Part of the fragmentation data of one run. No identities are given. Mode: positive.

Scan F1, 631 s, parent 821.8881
1. 226.9518 95
2. 336.9270 10
3. 352.8903 12
4. 397.2463 12
5. 430.9128 11
6. 498.8766 10
7. 567.9042 10
8. 640.4633 10
9. 685.4233 11
10. 705.4498 14
11. 706.1511 20
12. 706.4804 24
13. 706.8209 28
14. 737.5892 12
15. 750.1677 10
16. 767.0141 10
17. 770.8593 12
18. 786.5273 14
19. 787.5388 12
20. 794.1229 10
21. 794.7322 11
22. 802.8790 86
23. 803.2211 65
24. 803.5555 54
25. 803.9040 32
26. 808.9653 11
27. 820.0341 12
28. 821.8866 100

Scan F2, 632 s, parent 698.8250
1. 81.0302 20
2. 99.0799 20
3. 117.0937 21
4. 157.1036 16
5. 158.9630 21
6. 175.1328 23
7. 186.1241 16
8. 226.9503 100
9. 244.1618 16
10. 247.8292 28
11. 267.1786 33
12. 267.8522 14
13. 305.8753 27
14. 344.9047 20
15. 362.9241 18
16. 409.2681 17
17. 409.7715 20
18. 430.9170 30
19. 438.2886 28
20. 447.2938 15
21. 467.3100 37
22. 467.8126 28
23. 496.3398 23
24. 496.8309 22
25. 498.8971 14
26. 505.3284 14
27. 525.3444 15
28. 525.8660 14
29. 566.8899 14
30. 694.9880 16
31. 695.2286 22
32. 695.4794 34
33. 696.1330 22
34. 696.4716 35
35. 696.8078 28
36. 697.1423 17

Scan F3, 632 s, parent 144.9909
1. 121.9661 100
2. 123.9652 5
3. 131.9609 14

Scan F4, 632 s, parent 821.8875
1. 158.9644 11
2. 174.0169 5
3. 200.1365 6
4. 224.0484 5
5. 226.8061 5
6. 226.9519 34
7. 283.1623 6
8. 362.9255 9
9. 369.0590 5
10. 379.9179 6
11. 430.9170 6
12. 515.8867 6
13. 680.1105 5
14. 685.4269 13
15. 706.5015 9
16. 751.5640 7
17. 751.8981 8
18. 771.0118 6
19. 778.8461 6
20. 785.5159 17
21. 799.2240 6
22. 802.7870 7
23. 802.8906 48
24. 803.2220 25
25. 803.5516 25
26. 803.8860 9
27. 804.0186 5
28. 810.7640 5
29. 817.6659 8
30. 818.7169 6
31. 819.5483 9
32. 819.8994 6
33. 820.2070 11
34. 820.2307 11
35. 821.8925 100

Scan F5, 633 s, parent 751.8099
1. 158.9633 7
2. 226.9503 20
3. 278.9412 10
4. 311.9291 9
5. 350.8897 11
6. 430.9259 7
7. 447.9119 7
8. 647.0568 9
9. 679.4689 9
10. 705.3760 9
11. 705.8137 8
12. 706.1556 75
13. 706.4902 100
14. 706.8239 77
15. 707.1586 46
16. 707.4871 14
17. 707.8246 8
18. 709.3787 21
19. 710.3860 12
20. 711.3778 13
21. 725.1606 8
22. 725.5016 22
23. 739.0901 8
24. 748.1898 11
25. 748.4641 12
26. 748.5112 22
27. 748.8423 13
28. 749.1721 12
29. 749.4283 17
30. 749.5122 65
31. 749.6089 13
32. 749.8467 73
33. 750.1785 45
34. 750.2666 9

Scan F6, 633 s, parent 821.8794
1. 158.9641 19
2. 226.9540 38
3. 227.9603 10
4. 329.2418 10
5. 362.9276 16
6. 372.0380 9
7. 527.3356 9
8. 537.3511 12
9. 553.9169 10
10. 695.7444 12
11. 706.1514 13
12. 706.4899 17
13. 768.3594 10
14. 776.9308 11
15. 785.5384 15
16. 789.4395 15
17. 795.9534 10
18. 797.7991 10
19. 802.5390 15
20. 802.8942 100
21. 803.2277 94
22. 803.5611 68
23. 803.9042 31
24. 804.2487 18
25. 806.5765 14
26. 818.7145 12
27. 819.6772 11
28. 820.2383 34

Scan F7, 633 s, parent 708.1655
1. 706.1541 83
2. 706.4893 100

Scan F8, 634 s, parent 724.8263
1. 685.4375 28
2. 686.4456 14
3. 705.4774 5
4. 705.8137 5
5. 706.1547 100
6. 706.3906 4
7. 706.4870 79
8. 706.8246 50
9. 707.1551 21
10. 721.4886 4
11. 724.8267 21

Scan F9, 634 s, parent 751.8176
1. 158.9610 31
2. 217.1042 10
3. 226.9498 30
4. 243.9453 10
5. 321.2155 8
6. 337.0995 9
7. 362.9310 24
8. 460.0466 9
9. 660.4728 8
10. 705.7998 10
11. 706.1544 99
12. 706.4005 11
13. 706.4907 100
14. 706.8211 55
15. 707.1412 35
16. 709.3895 12
17. 710.3868 13
18. 711.3817 12
19. 717.9343 9
20. 724.8135 14
21. 725.1654 12
22. 725.5014 17
23. 725.8401 25
24. 727.2610 10
25. 732.9796 10
26. 733.8640 9
27. 734.0072 8
28. 747.8839 11
29. 748.4941 20
30. 748.8488 8
31. 749.1756 12
32. 749.2879 9
33. 749.5053 78
34. 749.8419 78
35. 749.9352 9
36. 750.1778 56

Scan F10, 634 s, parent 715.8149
1. 99.0838 12
2. 144.0026 10
3. 158.9653 25
4. 226.9533 42
5. 242.9271 10
6. 243.9404 17
7. 353.9029 11
8. 360.2477 17
9. 525.8499 13
10. 545.3610 14
11. 574.3990 11
12. 584.9615 17
13. 604.1093 10
14. 662.4631 12
15. 680.9723 11
16. 691.3023 10
17. 694.6802 12
18. 695.2185 21
19. 695.4958 12
20. 696.4985 11
21. 696.9785 11
22. 699.4818 12
23. 710.4612 12
24. 712.4803 15
25. 712.5438 12
26. 712.8758 11
27. 712.9577 17
28. 713.5950 11
29. 713.8301 10
30. 713.9839 24
31. 715.8225 100

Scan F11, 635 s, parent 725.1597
1. 685.4393 20
2. 686.4409 9
3. 706.1530 74
4. 706.4880 100
5. 706.8215 56
6. 707.1562 16
7. 707.4894 5
8. 725.1572 28

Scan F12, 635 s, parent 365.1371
1. 90.9766 20
2. 158.9629 12
3. 162.9968 1
4. 226.9512 15
5. 228.9579 1
6. 231.0976 1
7. 265.1270 1
8. 363.2398 1
9. 365.1362 100

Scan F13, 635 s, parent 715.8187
1. 158.9609 21
2. 175.9524 11
3. 226.9530 39
4. 302.1998 8
5. 338.1013 10
6. 354.0103 8
7. 362.9218 19
8. 371.0974 7
9. 396.9149 8
10. 447.8944 8
11. 566.8878 10
12. 580.9182 7
13. 670.7712 7
14. 685.4408 7
15. 687.1586 8
16. 694.9625 12
17. 695.4820 7
18. 696.9603 7
19. 700.4857 9
20. 712.2849 7
21. 712.8602 7
22. 713.3431 9
23. 713.4784 18
24. 713.5959 9
25. 713.7730 10
26. 713.9674 9
27. 715.8159 100

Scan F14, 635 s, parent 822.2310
1. 158.9651 16
2. 216.9268 9
3. 226.9511 50
4. 227.9552 8
5. 294.9382 9
6. 430.9091 12
7. 447.9111 7
8. 626.9099 7
9. 682.5551 8
10. 690.9969 8
11. 699.5059 9
12. 706.1469 15
13. 706.4928 22
14. 706.8186 6
15. 707.1562 17
16. 732.5164 9
17. 763.2469 6
18. 786.5231 9
19. 802.8913 38
20. 803.2150 31
21. 803.2689 7
22. 803.4327 6
23. 803.5584 25
24. 803.8992 14
25. 804.2332 11
26. 806.5509 7
27. 811.5589 7
28. 818.2268 15
29. 819.4908 9
30. 819.6593 6
31. 819.9038 14
32. 820.5032 8
33. 820.5687 19
34. 822.2261 100

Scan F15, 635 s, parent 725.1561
1. 685.4337 29
2. 686.4391 13
3. 706.1524 85
4. 706.4836 100
5. 706.8190 54
6. 707.1550 21
7. 707.4843 8
8. 725.1551 33

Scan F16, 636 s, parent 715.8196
1. 87.0433 6
2. 158.9662 8
3. 226.9518 38
4. 311.1778 5
5. 313.7020 5
6. 337.1139 7
7. 371.2303 5
8. 431.1852 6
9. 438.7830 8
10. 466.2986 5
11. 515.8887 5
12. 566.9122 5
13. 589.3460 5
14. 612.9095 6
15. 641.4194 7
16. 647.4409 5
17. 647.5587 9
18. 682.1281 5
19. 695.2170 6
20. 696.2240 5
21. 696.7047 5
22. 700.8221 5
23. 712.1290 8
24. 713.4664 16
25. 713.5174 7
26. 713.5931 5
27. 713.6273 5
28. 713.8187 5
29. 713.9659 7
30. 714.0274 6
31. 715.8127 100

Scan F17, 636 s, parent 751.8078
1. 158.9646 14
2. 226.9494 53
3. 251.0679 12
4. 298.9630 10
5. 312.9956 12
6. 362.9175 19
7. 391.9537 10
8. 437.1873 15
9. 454.2995 11
10. 496.2823 11
11. 505.3314 13
12. 634.2830 10
13. 691.3782 10
14. 706.1543 100
15. 706.4946 88
16. 706.8190 45
17. 707.1598 48
18. 707.4861 38
19. 707.8129 13
20. 709.3702 11
21. 710.3913 21
22. 725.1576 16
23. 725.5007 15
24. 725.8193 27
25. 726.8381 10
26. 748.4944 22
27. 748.5739 10
28. 748.8450 15
29. 749.0219 12
30. 749.3701 10
31. 749.5089 91
32. 749.8426 77
33. 749.9721 12
34. 750.1603 55

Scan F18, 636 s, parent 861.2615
1. 158.9622 9
2. 200.9514 3
3. 216.9601 4
4. 226.9490 13
5. 284.9040 3
6. 320.8659 3
7. 322.9681 3
8. 325.2339 4
9. 335.0458 3
10. 362.9206 4
11. 371.2442 4
12. 447.2939 3
13. 447.9113 3
14. 556.8607 4
15. 706.4860 11
16. 707.1571 5
17. 795.2861 3
18. 795.5630 3
19. 803.2216 4
20. 823.8566 3
21. 828.7261 3
22. 835.8753 4
23. 855.0504 3
24. 855.8871 3
25. 857.5599 4
26. 857.6577 27
27. 858.5798 4
28. 858.6686 15
29. 859.0442 6
30. 859.1528 3
31. 859.3417 3
32. 859.6107 11
33. 861.2599 100

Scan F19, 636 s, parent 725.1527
1. 685.4331 25
2. 686.4384 11
3. 706.1486 89
4. 706.4856 100
5. 706.8215 65
6. 707.1553 26
7. 707.4860 8
8. 721.4987 5
9. 725.1557 66

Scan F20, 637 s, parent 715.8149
1. 101.0695 6
2. 158.9676 7
3. 226.9530 22
4. 247.1595 6
5. 276.9487 6
6. 285.8511 6
7. 293.1930 7
8. 407.1392 6
9. 430.9251 10
10. 438.2861 8
11. 447.9148 8
12. 455.4915 6
13. 503.3342 5
14. 569.5852 6
15. 612.9087 9
16. 677.7531 8
17. 695.4819 6
18. 712.1477 14
19. 712.4650 12
20. 712.6727 6
21. 713.3399 7
22. 713.4843 10
23. 713.5768 8
24. 713.8445 5
25. 713.9755 8
26. 714.2459 5
27. 715.8130 100

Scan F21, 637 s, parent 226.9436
1. 90.9766 100
2. 158.9635 28

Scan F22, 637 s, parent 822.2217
1. 158.9657 20
2. 226.9509 45
3. 243.9362 6
4. 271.8486 6
5. 395.2262 7
6. 428.9958 6
7. 430.9205 7
8. 447.8974 7
9. 498.9034 6
10. 531.3083 7
11. 634.8666 6
12. 641.9270 6
13. 685.3902 6
14. 685.4329 7
15. 686.4524 6
16. 706.1757 6
17. 706.8416 6
18. 739.4848 6
19. 780.1175 8
20. 785.4802 7
21. 786.5222 8
22. 799.2056 6
23. 802.8861 48
24. 803.2226 20
25. 803.5504 19
26. 803.8959 11
27. 806.2054 7
28. 806.5258 6
29. 815.9730 6
30. 819.2148 12
31. 819.2830 7
32. 819.6311 7
33. 819.7726 9
34. 820.2259 10
35. 820.5419 18
36. 822.2286 100

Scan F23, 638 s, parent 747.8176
1. 90.9783 25
2. 158.9637 35
3. 226.9511 66
4. 268.9531 18
5. 337.1032 14
6. 362.9279 17
7. 430.9101 23
8. 474.9505 14
9. 519.3127 14
10. 542.9721 14
11. 566.8876 14
12. 706.1506 51
13. 706.4869 53
14. 706.8123 45
15. 707.1489 20
16. 707.5445 15
17. 720.4972 15
18. 723.0952 14
19. 724.8135 100
20. 725.1512 98
21. 725.4898 93
22. 725.8214 31
23. 726.1551 34
24. 726.4990 17
25. 726.8270 15
26. 744.1384 23
27. 744.1683 20
28. 744.4957 29
29. 744.5907 16
30. 744.8280 27
31. 745.1553 15
32. 745.4274 15
33. 745.5191 20
34. 745.6110 17
35. 745.8492 16
36. 746.1511 17

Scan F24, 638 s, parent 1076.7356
1. 158.9677 17
2. 159.9642 6
3. 200.9299 7
4. 226.9526 66
5. 238.9048 8
6. 322.8873 7
7. 358.9372 7
8. 362.9244 43
9. 430.9160 29
10. 451.2616 6
11. 498.9023 17
12. 501.9166 6
13. 606.0017 8
14. 634.8675 9
15. 669.4337 8
16. 685.3360 7
17. 702.8618 12
18. 763.4734 7
19. 770.8620 14
20. 774.9377 7
21. 804.0797 7
22. 838.8325 12
23. 934.8803 7
24. 940.7122 7
25. 1010.6545 7
26. 1047.2177 10
27. 1047.4635 7
28. 1047.7183 63
29. 1048.2142 45
30. 1048.7306 37
31. 1053.2450 9
32. 1053.7148 9
33. 1067.8344 7
34. 1073.6848 7
35. 1074.3965 9
36. 1076.7260 100

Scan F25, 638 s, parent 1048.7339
1. 99.0792 1
2. 226.9492 4
3. 911.6298 1
4. 1012.0723 1
5. 1045.2502 5
6. 1045.7485 3
7. 1046.2607 3
8. 1046.7030 7
9. 1046.9314 1
10. 1047.0446 1
11. 1047.1976 8
12. 1048.7290 100

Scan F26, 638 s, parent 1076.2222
1. 158.9641 6
2. 205.0901 3
3. 218.9172 4
4. 226.9520 35
5. 227.9506 5
6. 228.9652 3
7. 242.7872 4
8. 324.9639 3
9. 337.1027 6
10. 349.0241 3
11. 356.2426 4
12. 362.9255 13
13. 430.9078 7
14. 596.8558 3
15. 619.5353 3
16. 634.8788 9
17. 682.4518 3
18. 702.8510 4
19. 703.4827 4
20. 760.8152 4
21. 770.8472 5
22. 899.9553 3
23. 982.5895 3
24. 999.5392 3
25. 1024.1661 5
26. 1025.1863 4
27. 1047.7402 16
28. 1048.2274 23
29. 1048.7334 25
30. 1049.2540 4
31. 1053.1697 3
32. 1053.2178 4
33. 1066.9231 3
34. 1073.2294 5
35. 1073.7651 3
36. 1076.2286 100

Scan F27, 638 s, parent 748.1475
1. 90.9748 8
2. 200.9448 7
3. 203.1268 7
4. 226.9501 26
5. 243.9489 12
6. 270.9669 9
7. 365.1193 7
8. 389.2543 14
9. 437.1909 16
10. 451.7867 7
11. 561.3575 11
12. 613.9055 7
13. 701.4874 8
14. 706.1470 51
15. 706.4899 54
16. 706.8187 39
17. 707.1530 17
18. 709.3738 17
19. 709.8129 7
20. 710.3941 14
21. 719.3566 9
22. 724.8229 40
23. 725.1534 100
24. 725.4881 65
25. 725.8245 25
26. 725.8568 21
27. 726.1209 8
28. 726.1686 13
29. 733.7291 7
30. 744.1504 10
31. 744.8175 10
32. 744.9962 7
33. 745.3674 7
34. 745.4998 23
35. 745.5892 8

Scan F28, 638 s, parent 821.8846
1. 119.0968 7
2. 158.9629 14
3. 226.9515 30
4. 286.9759 6
5. 341.9672 7
6. 447.8955 9
7. 536.3628 9
8. 583.8839 7
9. 687.5833 6
10. 706.4836 9
11. 706.8101 8
12. 739.1481 6
13. 756.5330 8
14. 786.0370 13
15. 791.7401 6
16. 792.0348 9
17. 794.8754 9
18. 802.5520 11
19. 802.8348 8
20. 802.8817 35
21. 803.1572 9
22. 803.2214 37
23. 803.5565 28
24. 804.2108 10
25. 806.2131 10
26. 806.3710 6
27. 806.8682 9
28. 807.1993 6
29. 812.0001 8
30. 812.1479 7
31. 815.5293 6
32. 818.5479 8
33. 819.8895 9
34. 820.2724 8
35. 820.3170 8
36. 821.8808 100

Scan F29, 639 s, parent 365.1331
1. 90.9766 10
2. 158.9643 10
3. 163.0002 1
4. 226.9521 17
5. 227.9534 1
6. 243.0994 1
7. 363.2447 1
8. 365.1351 100

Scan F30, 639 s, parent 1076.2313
1. 154.9565 3
2. 158.9637 4
3. 226.9497 38
4. 256.9659 3
5. 293.1819 4
6. 362.9243 20
7. 365.1312 4
8. 397.0903 3
9. 401.9386 4
10. 430.9115 13
11. 498.8966 7
12. 524.0316 4
13. 608.8615 4
14. 630.4029 3
15. 647.4296 5
16. 698.9647 4
17. 702.8591 10
18. 770.8492 9
19. 838.8300 4
20. 923.1376 4
21. 930.9088 4
22. 943.2217 5
23. 1007.3547 4
24. 1023.7859 4
25. 1047.7246 32
26. 1048.2335 23
27. 1048.7316 12
28. 1052.3760 4
29. 1052.5763 4
30. 1052.7245 5
31. 1053.2172 9
32. 1053.7104 8
33. 1073.0227 6
34. 1073.3098 6
35. 1073.7637 8
36. 1076.2288 100

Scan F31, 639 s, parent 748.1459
1. 90.9751 12
2. 198.9970 9
3. 200.9402 12
4. 219.0996 10
5. 226.9487 59
6. 270.9815 12
7. 302.2092 10
8. 341.9376 10
9. 430.9118 27
10. 466.3515 10
11. 645.5591 10
12. 701.4780 13
13. 706.1549 73
14. 706.2279 12
15. 706.4910 70
16. 706.8109 35
17. 707.1592 27
18. 709.3892 10
19. 711.3698 20
20. 712.4296 9
21. 724.8170 78
22. 725.1481 60
23. 725.4932 100
24. 725.8359 68
25. 726.1699 45
26. 726.3756 16
27. 726.4864 26
28. 744.1397 18
29. 744.4922 32
30. 744.8326 33
31. 745.1741 33
32. 745.5242 12
33. 746.4719 13
34. 746.5857 22

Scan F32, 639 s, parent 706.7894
1. 117.0913 35
2. 158.9624 40
3. 215.1483 31
4. 226.9506 57
5. 247.8274 38
6. 365.1361 100
7. 387.2419 33
8. 389.2494 31
9. 563.3802 33
10. 680.4597 34
11. 704.4854 41
12. 704.8249 43

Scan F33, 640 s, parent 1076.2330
1. 158.9622 7
2. 217.9234 2
3. 226.9516 38
4. 231.8576 3
5. 294.9475 4
6. 362.9267 18
7. 409.1567 2
8. 430.9168 3
9. 471.0400 2
10. 480.2979 2
11. 498.9072 3
12. 544.3215 2
13. 640.4123 2
14. 702.8467 2
15. 706.7750 4
16. 770.5330 2
17. 770.8481 3
18. 797.9206 2
19. 802.8464 3
20. 875.7086 2
21. 877.8337 3
22. 932.3021 3
23. 938.9163 2
24. 979.6675 4
25. 1009.3176 2
26. 1046.6990 4
27. 1047.7363 14
28. 1048.2310 12
29. 1048.7406 8
30. 1049.2592 3
31. 1053.2443 4
32. 1053.7169 6
33. 1054.2135 4
34. 1073.7552 4
35. 1074.2289 6
36. 1076.2314 100

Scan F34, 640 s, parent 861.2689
1. 158.9590 4
2. 185.2305 4
3. 216.9175 3
4. 226.9503 14
5. 362.9288 3
6. 383.9697 3
7. 430.9127 3
8. 540.9153 3
9. 549.4380 3
10. 561.5400 3
11. 566.8834 3
12. 622.4327 4
13. 706.5012 5
14. 706.8185 3
15. 802.8895 4
16. 803.0165 3
17. 803.5719 4
18. 812.7305 3
19. 821.5571 3
20. 832.3358 4
21. 857.0810 3
22. 857.5975 3
23. 858.6019 4
24. 858.7805 4
25. 858.9655 2
26. 859.3355 3
27. 859.6011 5
28. 859.7092 3
29. 861.2636 100

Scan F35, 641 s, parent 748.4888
1. 158.9630 20
2. 200.9522 11
3. 226.9535 18
4. 296.8646 7
5. 336.9245 7
6. 362.9374 7
7. 430.9182 10
8. 447.8853 12
9. 541.8113 7
10. 706.0858 10
11. 706.1564 28
12. 706.4946 57
13. 706.8312 18
14. 707.1578 26
15. 707.4183 7
16. 707.5001 12
17. 709.3839 18
18. 724.8292 86
19. 725.1552 100
20. 725.5012 94
21. 725.8357 66
22. 725.9919 9
23. 726.1694 37
24. 726.4976 28
25. 727.1743 8
26. 737.5051 7
27. 744.5038 10
28. 744.5486 9
29. 744.8366 14
30. 745.1672 29
31. 745.9969 9
32. 746.1699 8
33. 748.4922 18

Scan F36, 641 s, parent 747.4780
1. 90.9779 8
2. 158.9643 24
3. 200.9516 22
4. 226.9520 34
5. 313.1820 10
6. 362.9291 17
7. 430.9138 19
8. 437.2002 12
9. 461.2762 10
10. 472.9265 8
11. 608.8882 9
12. 706.1661 18
13. 706.4916 36
14. 706.8215 25
15. 707.1630 14
16. 709.3928 12
17. 710.3887 9
18. 724.2343 10
19. 724.8185 87
20. 724.9700 10
21. 725.1575 100
22. 725.4935 80
23. 725.6669 8
24. 725.8298 99
25. 726.1674 73
26. 726.4980 30
27. 733.2663 11
28. 744.1684 40
29. 744.4969 36
30. 744.5833 13
31. 744.8333 34
32. 745.1742 29
33. 745.5522 9

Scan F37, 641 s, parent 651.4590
1. 158.9635 7
2. 226.9518 13
3. 337.1066 100
4. 338.1114 23
5. 648.4407 12
6. 651.4536 21

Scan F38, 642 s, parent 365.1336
1. 90.9767 10
2. 158.9322 1
3. 158.9644 13
4. 159.9696 1
5. 162.9985 1
6. 226.9519 15
7. 227.9548 1
8. 243.0942 1
9. 363.2453 1
10. 365.1366 100

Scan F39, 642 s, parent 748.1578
1. 158.9630 7
2. 200.9552 6
3. 226.9513 15
4. 243.9400 13
5. 362.9251 7
6. 430.9083 8
7. 558.8484 8
8. 677.4349 10
9. 692.1071 6
10. 706.1452 14
11. 706.4833 22
12. 706.5715 8
13. 706.8123 14
14. 707.1598 14
15. 709.3812 8
16. 710.3860 7
17. 711.3776 6
18. 722.1484 6
19. 724.8272 63
20. 725.1552 57
21. 725.4911 100
22. 725.5569 13
23. 725.8301 84
24. 726.1656 34
25. 726.2774 6
26. 726.4960 33
27. 726.8497 11
28. 744.1501 14
29. 744.5281 11
30. 744.8328 14
31. 745.1953 8
32. 745.5125 9
33. 745.6323 7
34. 746.0287 8
35. 746.6179 6
36. 748.1548 11

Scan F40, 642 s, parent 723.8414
1. 87.0456 11
2. 90.9748 14
3. 158.9667 11
4. 217.9459 10
5. 226.9487 21
6. 371.2442 11
7. 420.8979 10
8. 554.3668 10
9. 583.9091 11
10. 685.4413 76
11. 686.4409 34
12. 706.1581 100
13. 706.4908 65
14. 706.8320 39
15. 709.4650 12
16. 721.4943 16

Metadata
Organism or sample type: Homo sapiens
Mass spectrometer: maXis
Study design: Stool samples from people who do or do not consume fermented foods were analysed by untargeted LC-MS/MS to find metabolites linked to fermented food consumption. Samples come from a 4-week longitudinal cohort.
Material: feces
Title: Danone fermentation study
Tags: fecal, fermentation, fermented foods
Accession: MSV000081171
